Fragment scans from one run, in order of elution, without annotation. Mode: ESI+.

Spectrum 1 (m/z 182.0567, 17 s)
ProductMz,Abundance
108.9550,6
109.0250,4
111.0442,3
131.9748,3
141.9595,15
159.9707,11
177.9836,4
182.0559,100

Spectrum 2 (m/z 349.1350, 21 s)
ProductMz,Abundance
121.0636,10
130.0975,16
131.1353,20
139.0850,9
150.0958,10
159.1016,12
174.9710,7
175.1205,60
189.0210,12
198.9793,8
201.1272,11
206.9803,8
210.0762,8
235.0712,16
245.0788,15
255.0663,12
336.9801,10
349.1332,100

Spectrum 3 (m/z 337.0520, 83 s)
ProductMz,Abundance
99.1170,3
129.0985,3
147.0409,6
181.0874,4
187.0245,3
188.0614,3
188.9953,3
199.0987,3
251.0596,3
280.1137,3
283.9296,4
296.9102,4
303.0786,3
306.9311,3
309.1338,3
334.3650,3
335.1237,3
337.0528,100

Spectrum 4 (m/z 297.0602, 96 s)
ProductMz,Abundance
105.0319,100
106.0343,24
123.0432,7
127.0358,5
142.0901,6
147.0439,7
153.9811,7
177.0526,7
177.1693,7
205.0701,9
215.0372,7
239.9947,7
257.2501,5
259.0516,9
279.0446,16
286.1338,7
292.9544,7
295.1682,12

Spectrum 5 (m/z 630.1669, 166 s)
ProductMz,Abundance
85.0261,7
129.0524,8
153.0164,27
177.0517,13
179.0341,8
303.0857,100
304.0889,18
331.0983,6
359.0472,7
377.0550,10
395.0643,12
431.1338,6
449.1395,22
465.1397,22
466.1431,5
476.1114,36
611.1924,8
630.1609,21

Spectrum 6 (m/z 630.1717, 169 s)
ProductMz,Abundance
153.0172,21
265.0513,8
287.0526,11
301.0735,20
302.0877,8
303.0832,100
304.0901,14
331.0976,9
341.0333,14
359.0391,15
449.1424,36
465.1386,31
475.1112,10
475.8251,9
476.1193,29
476.2923,8
611.1847,22
630.1653,25

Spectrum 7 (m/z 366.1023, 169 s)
ProductMz,Abundance
85.0231,20
98.9782,20
143.0018,27
170.9985,14
177.0113,12
177.0525,30
203.0319,12
237.0245,20
250.0452,15
253.0604,16
299.9961,12
301.0697,100
303.0812,18
325.0773,42
333.0776,39
334.0816,38
341.1025,13
343.0781,26

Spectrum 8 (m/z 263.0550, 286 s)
ProductMz,Abundance
105.0329,13
168.9770,6
172.9521,8
208.8151,11
208.9324,10
219.0145,7
223.0439,7
239.1345,7
242.9292,8
244.1177,21
248.0763,12
251.1259,9
263.0542,100

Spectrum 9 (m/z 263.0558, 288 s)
ProductMz,Abundance
117.0675,10
149.9729,10
159.0254,10
173.9990,13
177.0122,9
191.0624,10
195.0124,9
198.0017,15
198.9425,11
205.0173,8
209.0143,19
223.0548,11
228.9521,19
233.0120,12
244.1216,8
261.1227,9
261.1451,9
263.0588,100

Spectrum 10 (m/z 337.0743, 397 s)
ProductMz,Abundance
87.0416,9
117.9988,7
172.9845,6
222.9908,7
263.0058,9
268.1346,7
272.9886,7
286.0623,10
288.8533,6
298.2747,6
312.9668,9
314.0044,6
315.6882,5
320.9496,5
322.9370,8
331.1755,7
332.1087,7
337.0736,100

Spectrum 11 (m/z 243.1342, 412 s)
ProductMz,Abundance
138.9722,12
149.0574,11
179.0004,9
210.9564,10
213.9805,13
216.0150,11
216.9670,6
220.0460,7
224.1489,12
228.9841,12
229.1192,15
230.9287,7
232.0453,13
234.9504,19
243.1358,100

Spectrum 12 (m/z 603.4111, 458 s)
ProductMz,Abundance
89.0578,54
121.0685,7
133.0826,27
147.0796,22
177.1118,7
221.1456,9
233.1886,27
234.1955,7
277.2126,19
278.2211,13
297.1748,8
303.2190,7
321.2417,12
491.2829,22
491.3238,10
539.7316,7
554.3171,8
603.4150,100

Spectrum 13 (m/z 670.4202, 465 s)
ProductMz,Abundance
119.0499,2
127.0373,4
209.0267,2
209.1164,2
216.0986,3
233.1844,3
243.1178,5
260.1248,2
262.1025,2
271.1501,5
287.1468,6
331.1536,4
347.1613,3
420.2287,3
435.2278,3
597.3198,3
667.4532,2
670.4196,100

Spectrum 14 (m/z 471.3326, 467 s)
ProductMz,Abundance
89.0600,8
117.9980,14
121.0667,10
165.0885,21
227.2028,9
238.8716,9
253.1499,10
277.1786,9
278.2162,10
321.2414,9
324.2238,10
359.2102,15
360.2205,7
411.2230,11
415.8800,10
440.8840,12
464.8537,10
471.3353,100

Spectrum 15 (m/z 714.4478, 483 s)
ProductMz,Abundance
232.0907,4
271.1485,3
278.2106,3
289.1383,2
315.1703,2
323.1482,2
347.1733,2
419.2219,3
479.2380,4
591.0187,3
629.4778,2
641.3475,4
663.4428,2
669.4070,2
710.4918,5
711.5018,6
712.5131,4
714.4482,100

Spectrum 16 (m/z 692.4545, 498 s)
ProductMz,Abundance
87.0433,13
133.0849,34
164.1143,9
165.0900,11
175.0865,8
177.1092,13
179.0868,10
191.1103,10
193.1187,9
203.1384,10
215.1057,8
221.1332,13
233.1891,17
234.1856,9
266.1705,7
277.2158,22
587.8250,7
692.4568,100

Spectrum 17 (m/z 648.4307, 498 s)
ProductMz,Abundance
121.0591,10
133.0805,9
161.0802,6
199.0817,7
206.1055,8
209.1247,10
211.1337,7
233.1918,7
234.1936,10
259.2035,7
277.2157,20
278.2151,12
309.1866,11
324.1354,7
398.0482,8
536.3088,10
561.9819,7
648.4288,100

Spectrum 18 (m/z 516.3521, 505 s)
ProductMz,Abundance
89.0557,13
133.0791,11
165.0991,10
177.1095,12
277.2117,15
315.1778,15
321.2393,15
359.2047,12
403.2390,16
404.2360,12
431.2617,11
471.3127,11
475.8045,13
478.2819,9
489.3510,10
511.8234,13
514.8026,9
516.3548,100

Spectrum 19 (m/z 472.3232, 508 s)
ProductMz,Abundance
91.0724,9
121.0613,16
134.0879,9
147.0931,13
177.1333,11
209.1157,21
221.1391,13
278.2172,17
281.1334,10
315.1689,17
321.2477,11
343.1691,15
359.2059,24
411.2407,16
419.2256,13
427.3091,16
428.2985,11
472.3257,100

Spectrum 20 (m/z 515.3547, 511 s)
ProductMz,Abundance
89.0567,13
121.0627,11
133.0834,33
147.0778,12
177.1104,17
210.1149,14
233.1891,13
277.2159,16
284.8656,12
287.1764,13
321.2400,14
372.8924,14
403.2329,41
451.6974,16
511.3105,20
511.7136,22
513.7137,12
515.3564,100

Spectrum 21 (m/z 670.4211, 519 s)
ProductMz,Abundance
127.0357,5
141.0484,4
155.0589,4
171.0577,8
185.0701,4
227.1271,4
232.0893,3
233.1866,3
246.1059,3
259.1177,4
375.1682,5
392.8702,3
419.2176,3
597.3288,6
662.0898,3
667.4564,7
668.3770,6
670.4222,100

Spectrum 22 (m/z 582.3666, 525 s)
ProductMz,Abundance
121.0614,3
127.0351,4
177.1096,3
243.1145,7
262.1040,4
277.2020,3
343.8690,5
362.8586,3
362.9321,5
375.2200,3
434.7649,4
450.2695,4
469.2248,3
471.9676,3
526.5101,3
579.4194,5
580.4174,3
582.3660,100

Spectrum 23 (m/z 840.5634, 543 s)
ProductMz,Abundance
89.0560,7
93.0699,10
161.0917,10
175.0884,9
177.1123,7
233.1871,15
277.2169,16
299.9167,8
355.2206,8
463.2437,7
521.7097,7
589.7328,7
649.0018,13
650.8174,8
699.5581,7
823.5204,20
823.5747,11
840.5700,100

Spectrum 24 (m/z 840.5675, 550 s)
ProductMz,Abundance
87.0428,15
89.0564,19
121.0659,23
127.0339,13
140.0744,10
147.0081,10
158.9660,11
175.0945,13
177.1098,20
194.1226,12
233.1919,20
234.1803,11
257.1934,19
271.1595,13
277.2190,20
396.8703,11
434.8314,10
840.5746,100

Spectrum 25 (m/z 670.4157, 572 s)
ProductMz,Abundance
155.0648,3
171.0743,3
178.9129,4
199.0945,6
232.0900,4
233.1890,3
243.1140,3
331.1729,9
375.1958,3
419.2261,4
420.2485,3
438.7475,3
463.2562,3
514.3658,4
597.3171,3
656.4910,3
664.8261,3
670.4206,100

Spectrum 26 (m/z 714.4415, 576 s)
ProductMz,Abundance
147.0773,3
171.0625,4
199.0901,10
201.0923,4
202.1037,5
215.0846,5
287.1444,5
303.1376,6
375.2036,5
377.1755,4
411.2920,3
464.2488,8
479.2352,5
539.3482,4
641.0242,4
641.3419,3
712.4938,4
714.4469,100

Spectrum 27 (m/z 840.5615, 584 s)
ProductMz,Abundance
87.0346,12
121.0691,11
136.1207,9
150.0660,8
177.1166,11
185.0756,10
233.1899,61
277.2214,29
331.1756,11
347.2688,10
391.1948,13
539.7382,8
546.2017,10
595.3463,8
711.4092,12
823.5357,11
824.5433,8
840.5666,100

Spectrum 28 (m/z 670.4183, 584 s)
ProductMz,Abundance
99.0554,3
156.0703,3
171.0657,4
213.1102,3
215.0865,4
271.1380,3
331.1729,4
347.1664,7
391.1888,4
425.2074,3
435.2355,5
533.1972,4
598.3332,3
625.9744,3
667.4618,4
668.3063,3
668.8935,3
670.4232,100

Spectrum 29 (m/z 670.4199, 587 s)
ProductMz,Abundance
115.1089,3
149.0987,3
151.0170,3
171.0454,3
215.0840,8
280.1557,3
287.1464,5
331.1704,6
331.2064,3
419.2345,3
430.8013,3
567.9218,3
651.3821,4
667.4005,3
667.4609,4
667.5060,5
668.3190,4
670.4184,100

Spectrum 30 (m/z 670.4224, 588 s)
ProductMz,Abundance
137.1226,4
143.0620,3
155.0663,6
185.0774,3
212.8837,4
218.0743,3
227.1280,4
232.0939,3
243.1195,3
244.1213,3
256.1616,3
270.9408,2
347.1548,5
419.2265,4
435.2269,4
666.5525,3
667.4327,3
670.4188,100

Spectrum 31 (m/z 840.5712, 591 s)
ProductMz,Abundance
87.0445,22
89.0578,9
133.0898,27
175.0951,9
222.9973,10
233.1812,12
234.1971,18
278.2177,17
313.0152,10
321.1146,9
361.2463,13
549.0394,10
569.9166,9
647.6583,12
726.8036,10
766.6057,9
823.5712,20
840.5732,100

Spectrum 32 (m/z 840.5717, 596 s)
ProductMz,Abundance
89.0588,23
121.0691,9
133.0823,21
135.0779,7
148.0832,7
165.0949,9
191.1079,11
231.1737,7
232.0894,15
233.1808,15
234.1954,11
277.2139,28
321.0670,7
552.3109,7
561.7384,7
823.5607,19
824.5542,10
840.5674,100

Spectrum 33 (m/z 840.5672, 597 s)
ProductMz,Abundance
89.0559,15
103.0534,11
131.0720,9
133.0846,31
134.0909,8
135.0934,8
177.1074,15
191.1044,11
233.1878,24
277.2305,18
331.1629,9
430.9196,8
688.7944,8
726.8014,8
823.5093,16
823.5878,14
824.5451,10
840.5675,100

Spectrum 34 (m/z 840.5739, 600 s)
ProductMz,Abundance
87.0465,11
89.0583,22
133.0860,18
150.0701,11
165.0949,14
177.1155,13
233.1912,10
275.1895,11
277.2190,30
278.2057,9
278.2361,11
375.1980,9
499.0871,12
508.9041,9
531.7056,10
684.7179,10
823.5601,16
840.5681,100

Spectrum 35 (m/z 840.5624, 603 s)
ProductMz,Abundance
87.0414,16
89.0599,11
121.0662,5
133.0835,13
135.0792,8
165.0892,7
177.1162,11
221.1249,7
233.1858,19
259.2050,9
277.2155,11
303.2360,6
515.5068,6
567.2907,5
800.7248,5
823.5155,6
824.5230,9
840.5609,100

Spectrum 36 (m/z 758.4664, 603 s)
ProductMz,Abundance
122.0707,5
135.0849,4
199.0961,9
201.0699,5
233.1880,5
243.1138,4
246.9455,4
257.1333,4
258.1411,5
331.1676,9
480.2356,4
545.0475,5
685.3611,6
737.5187,6
754.5281,5
755.5202,9
756.5060,6
758.4702,100

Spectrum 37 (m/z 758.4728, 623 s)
ProductMz,Abundance
113.0587,4
171.0594,4
185.0809,3
200.0936,4
233.1897,4
243.1159,6
288.1541,3
289.1473,3
303.2491,5
391.1961,4
419.2216,6
449.9817,4
463.2380,4
551.2939,5
685.3634,4
754.5209,7
755.5228,6
758.4747,100

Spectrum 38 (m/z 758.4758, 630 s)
ProductMz,Abundance
139.0693,3
150.0974,4
155.0699,4
156.0682,6
199.0919,10
234.1950,4
243.1225,3
262.1031,3
339.1327,3
349.2280,3
391.2086,3
435.2192,4
507.2661,8
537.7339,4
700.5044,3
754.5192,10
755.5243,9
758.4723,100

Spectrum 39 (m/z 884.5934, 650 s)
ProductMz,Abundance
89.0563,11
121.0649,9
133.0827,29
165.1004,8
175.0902,9
177.1129,13
210.9938,9
211.1319,8
233.1908,16
234.1910,9
336.8381,8
352.9030,8
463.7558,10
697.4129,8
757.4665,18
835.4038,8
867.5654,20
884.5899,100

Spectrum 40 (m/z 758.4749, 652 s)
ProductMz,Abundance
87.0418,3
134.0846,4
184.8900,3
213.1051,3
229.1008,4
247.1062,3
263.1287,4
277.2316,3
315.1779,3
319.0748,3
419.2142,9
507.2679,5
523.2787,4
685.3726,3
754.5391,4
755.4526,4
755.5219,6
758.4714,100

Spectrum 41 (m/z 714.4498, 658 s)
ProductMz,Abundance
140.0807,3
171.0688,3
199.0961,3
201.0707,2
234.1913,4
243.1169,6
259.1122,2
271.1393,2
287.1335,3
345.1832,3
376.2062,3
435.2258,3
641.3306,3
642.3606,5
691.6249,3
710.5074,6
712.4249,3
714.4459,100

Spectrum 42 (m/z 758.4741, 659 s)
ProductMz,Abundance
89.0606,5
199.1010,6
203.0835,4
218.0626,3
227.1255,8
229.0853,4
233.1790,4
243.1188,5
257.1425,5
269.9301,5
347.1668,6
435.2285,5
507.2742,3
523.2703,6
686.3946,4
754.5179,10
755.5252,11
758.4767,100

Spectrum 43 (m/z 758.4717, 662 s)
ProductMz,Abundance
122.0106,3
171.0645,3
199.0903,3
243.1167,3
277.2171,3
287.1437,3
326.0176,3
349.1722,3
479.2427,3
551.3001,3
552.2982,3
685.3690,4
686.3494,3
737.4955,3
740.3595,3
754.5021,9
755.5324,4
758.4725,100

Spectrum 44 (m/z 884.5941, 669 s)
ProductMz,Abundance
89.0541,15
103.0809,5
148.0759,6
177.1314,7
287.1424,7
296.9271,5
301.2658,8
309.1886,7
428.7519,5
463.2417,6
466.7902,7
520.3287,5
714.4468,6
755.4554,5
757.4529,7
763.2978,6
867.5649,26
884.5884,100

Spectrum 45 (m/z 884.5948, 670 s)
ProductMz,Abundance
80.9492,9
89.0391,7
133.0849,11
140.0688,7
177.1089,17
194.1390,7
233.1845,23
255.1569,7
277.2145,35
402.8813,7
449.2768,6
713.3972,12
713.4543,7
714.4386,7
737.5063,7
802.4931,7
867.5562,11
884.5967,100

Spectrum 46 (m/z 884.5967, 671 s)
ProductMz,Abundance
89.0305,6
89.0577,5
133.0812,6
150.0694,5
177.1134,7
221.0782,5
226.9443,9
233.1862,21
277.2166,14
299.1640,7
305.0461,6
391.2849,5
404.7455,5
445.7486,6
498.8441,6
867.5686,7
882.5159,5
884.5964,100

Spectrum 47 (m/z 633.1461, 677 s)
ProductMz,Abundance
168.0580,12
225.0322,8
225.0571,9
227.0434,14
265.0189,8
281.0540,8
285.0069,15
285.9797,9
297.1011,11
300.0412,12
355.0238,8
357.0656,18
361.2396,13
371.0927,8
372.0897,12
373.0905,18
448.1065,9
633.1460,100

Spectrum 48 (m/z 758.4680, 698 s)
ProductMz,Abundance
135.0891,4
199.0917,3
243.1170,4
257.1322,3
315.1869,2
332.1717,5
370.3182,2
391.1922,3
435.2095,4
479.2500,3
507.2824,4
685.3776,6
686.3688,3
703.0637,2
737.4770,3
754.5155,9
755.5334,3
758.4713,100

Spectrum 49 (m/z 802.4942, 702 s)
ProductMz,Abundance
127.0320,3
243.1168,3
246.1058,3
287.1440,3
347.1610,4
375.2044,3
435.2188,4
463.2516,3
464.2490,3
480.2477,3
595.3168,3
729.3936,4
730.4266,3
782.4759,3
798.5498,8
799.5526,6
800.7603,4
802.4955,100

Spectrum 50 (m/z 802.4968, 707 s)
ProductMz,Abundance
171.0602,3
183.0956,2
228.9883,2
234.2029,3
243.1231,2
245.1265,2
287.1619,4
311.3023,3
391.1980,3
419.2254,7
456.7761,3
500.8090,2
551.3176,3
731.3918,3
782.5433,3
798.5569,10
799.5389,9
802.5022,100

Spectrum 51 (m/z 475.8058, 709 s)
ProductMz,Abundance
133.0828,29
146.0925,26
149.0947,31
210.1132,27
221.1349,39
233.1934,43
257.1389,31
287.1457,27
302.8197,27
326.2153,32
389.2827,27
407.1973,34
411.2325,100
459.2780,29
464.8102,61
465.2772,32
465.3096,45
473.3260,35

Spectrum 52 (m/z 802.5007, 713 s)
ProductMz,Abundance
137.0982,3
171.0629,4
199.0972,4
233.1871,4
237.9698,3
273.1410,4
287.1465,4
315.1765,4
331.1700,3
347.1698,3
375.1945,4
567.3019,4
597.3362,4
714.4174,4
798.5735,4
799.3923,4
799.5617,5
802.5029,100

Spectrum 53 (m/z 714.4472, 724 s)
ProductMz,Abundance
133.0901,2
155.0695,2
171.0617,4
183.0984,3
199.0956,3
200.1040,2
202.0902,2
215.0877,3
287.1464,4
303.1357,2
331.1723,3
375.1979,3
463.2509,5
479.2482,3
641.3517,2
710.4948,3
711.4932,6
714.4459,100

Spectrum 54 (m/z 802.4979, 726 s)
ProductMz,Abundance
91.0712,3
127.0337,4
273.1293,3
301.1653,4
315.1796,4
452.8864,3
523.2712,5
551.3029,3
567.2936,4
632.1859,3
729.3900,6
750.7079,4
781.5190,4
798.5637,7
799.5510,8
800.4010,3
800.5338,6
802.4987,100

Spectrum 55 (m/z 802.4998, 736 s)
ProductMz,Abundance
213.1054,3
215.0903,3
216.0889,4
216.1471,3
227.2006,3
234.1910,5
271.1477,4
278.2258,4
331.1682,4
391.1934,6
419.2299,3
436.2129,3
523.2735,3
595.2944,4
669.4160,4
798.5506,16
799.5430,9
802.4995,100

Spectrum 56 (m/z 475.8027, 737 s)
ProductMz,Abundance
89.0576,63
117.0892,31
121.0660,33
133.0888,93
134.0888,60
165.0878,44
188.0995,32
233.1904,94
254.1376,60
277.2216,52
278.2159,31
408.7602,39
411.2396,49
451.7323,46
459.2741,46
464.8090,55
465.3166,60
467.2920,100

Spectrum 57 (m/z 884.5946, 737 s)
ProductMz,Abundance
87.0326,9
89.0585,29
134.0932,9
177.1264,11
184.0750,10
233.1885,43
234.1949,12
241.2002,9
262.1002,10
275.2176,9
277.2167,34
670.4365,13
713.4576,54
714.4464,9
715.4598,8
757.4790,10
867.5731,16
884.5952,100

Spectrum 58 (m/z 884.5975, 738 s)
ProductMz,Abundance
87.0415,9
89.0584,18
121.0593,5
133.0891,16
147.0769,5
155.0621,5
177.1123,4
233.1913,11
277.2159,15
479.2379,4
523.2720,5
530.8207,5
713.4476,19
714.4444,7
716.4526,4
758.4919,5
882.6337,5
884.5944,100

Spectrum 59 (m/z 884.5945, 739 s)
ProductMz,Abundance
121.0632,10
133.0654,5
133.0863,14
150.0530,6
159.1135,6
177.1161,12
233.1906,14
246.1214,8
248.2016,5
277.2167,22
278.2000,11
278.2183,10
306.1205,6
390.7282,6
713.4471,40
822.3651,9
868.5714,7
884.5959,100

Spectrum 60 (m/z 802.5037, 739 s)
ProductMz,Abundance
89.0587,4
199.0928,4
234.1907,4
287.1468,4
435.2209,3
463.2478,4
479.2515,4
507.3123,3
523.2588,4
523.2960,5
551.2995,4
551.3524,4
587.7936,3
730.4050,5
798.5396,6
798.5828,6
799.5487,6
802.5002,100

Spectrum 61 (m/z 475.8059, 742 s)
ProductMz,Abundance
89.0618,30
133.0850,42
147.1167,22
165.1024,23
166.0927,21
208.1333,23
210.1167,21
233.1934,46
277.2280,30
370.2342,23
408.7436,41
411.2302,59
422.2390,33
464.8192,70
467.2903,100
467.7907,53
473.3387,50
474.1832,22

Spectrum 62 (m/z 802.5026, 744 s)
ProductMz,Abundance
88.0479,4
89.0586,7
186.0806,2
233.1986,2
276.1228,3
287.1476,3
375.1890,4
391.1962,3
463.2414,3
479.2513,3
523.2720,3
551.3008,6
730.4082,4
798.5496,12
798.6389,3
799.4473,4
799.5398,6
802.5013,100

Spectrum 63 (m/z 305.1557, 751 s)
ProductMz,Abundance
166.9908,7
218.8659,6
303.1611,5
305.1595,100

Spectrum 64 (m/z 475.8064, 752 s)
ProductMz,Abundance
89.0591,39
121.0636,34
133.0841,100
166.0900,24
177.1097,40
230.1645,32
233.1955,33
263.1554,23
409.2517,65
411.2284,69
411.7227,26
452.2353,21
459.2734,23
464.8159,20
464.8657,20
467.2873,49
473.3204,23
473.3455,28

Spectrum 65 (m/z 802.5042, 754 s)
ProductMz,Abundance
164.1132,2
199.0902,4
215.0885,5
233.1874,5
234.1864,3
271.1541,3
287.1443,3
433.2364,2
463.2509,3
524.2773,4
551.2994,2
669.4575,3
729.4107,4
730.4136,2
781.5703,3
798.5462,11
799.5290,4
802.5002,100

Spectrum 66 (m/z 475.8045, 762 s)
ProductMz,Abundance
89.0587,52
133.0845,100
134.0920,33
277.2337,38
292.1600,51
331.1707,37
361.2204,36
407.2010,38
408.7486,69
409.2461,45
411.2313,83
451.2221,51
465.3165,41
467.2733,47
467.2939,56
467.7862,44
473.3374,38
475.8007,97

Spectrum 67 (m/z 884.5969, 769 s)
ProductMz,Abundance
89.0589,22
93.0687,8
119.0467,9
121.0636,10
133.0857,22
135.0784,11
165.0897,6
197.0898,6
233.1893,28
277.2118,13
278.2174,12
391.1789,6
469.6732,8
713.4442,54
714.4481,16
758.4706,8
868.5718,10
884.5964,100

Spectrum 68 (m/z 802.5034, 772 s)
ProductMz,Abundance
134.0846,2
171.0568,3
199.0934,4
243.1062,2
287.1472,4
391.1852,4
452.9261,2
479.2520,3
551.3055,4
669.3850,4
729.4018,4
730.4169,4
750.6921,2
798.5472,7
799.5446,5
800.2752,2
800.5939,2
802.5035,100

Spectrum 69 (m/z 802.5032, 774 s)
ProductMz,Abundance
134.0894,2
150.0665,2
171.0613,4
199.0923,2
233.1861,4
287.1421,4
331.1722,3
391.1956,2
419.2279,2
433.2457,2
437.2357,3
463.2542,5
523.2491,2
551.3135,5
669.4174,5
798.5494,9
799.5472,3
802.5031,100

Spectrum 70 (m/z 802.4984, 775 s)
ProductMz,Abundance
150.0690,3
155.0674,4
163.0816,3
171.0608,4
199.0901,4
271.1469,3
277.2137,6
287.1533,5
301.1656,3
391.1980,3
394.2179,4
479.2477,6
567.3197,3
664.4216,3
729.4159,4
798.5437,12
799.5438,7
802.5010,100

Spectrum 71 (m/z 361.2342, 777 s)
ProductMz,Abundance
103.0362,8
121.0620,4
289.1059,5
313.1806,7
361.2379,100

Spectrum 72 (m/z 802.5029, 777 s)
ProductMz,Abundance
171.0634,4
199.0930,3
227.1203,4
236.0119,3
271.1560,4
331.1803,4
375.1989,3
391.1968,4
435.2162,4
523.7900,4
669.4064,3
729.3976,5
781.5093,3
798.5455,12
799.4735,4
799.5430,8
800.5477,5
802.5016,100

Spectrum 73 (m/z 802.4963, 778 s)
ProductMz,Abundance
132.0796,3
171.0600,4
271.1482,4
331.1704,3
464.2536,4
479.2437,5
480.2559,3
507.2855,3
551.2995,4
669.4012,3
670.4294,3
714.4479,2
729.3984,5
781.5292,3
798.5514,9
799.5095,3
799.5489,6
802.4996,100

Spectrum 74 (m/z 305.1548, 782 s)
ProductMz,Abundance
80.9453,4
107.0478,4
231.0785,5
303.1359,20
305.1547,100

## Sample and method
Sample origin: Citrus sinensis
MS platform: maXis 4G
Extract: ethanol (100%)
Material: leaf
Title: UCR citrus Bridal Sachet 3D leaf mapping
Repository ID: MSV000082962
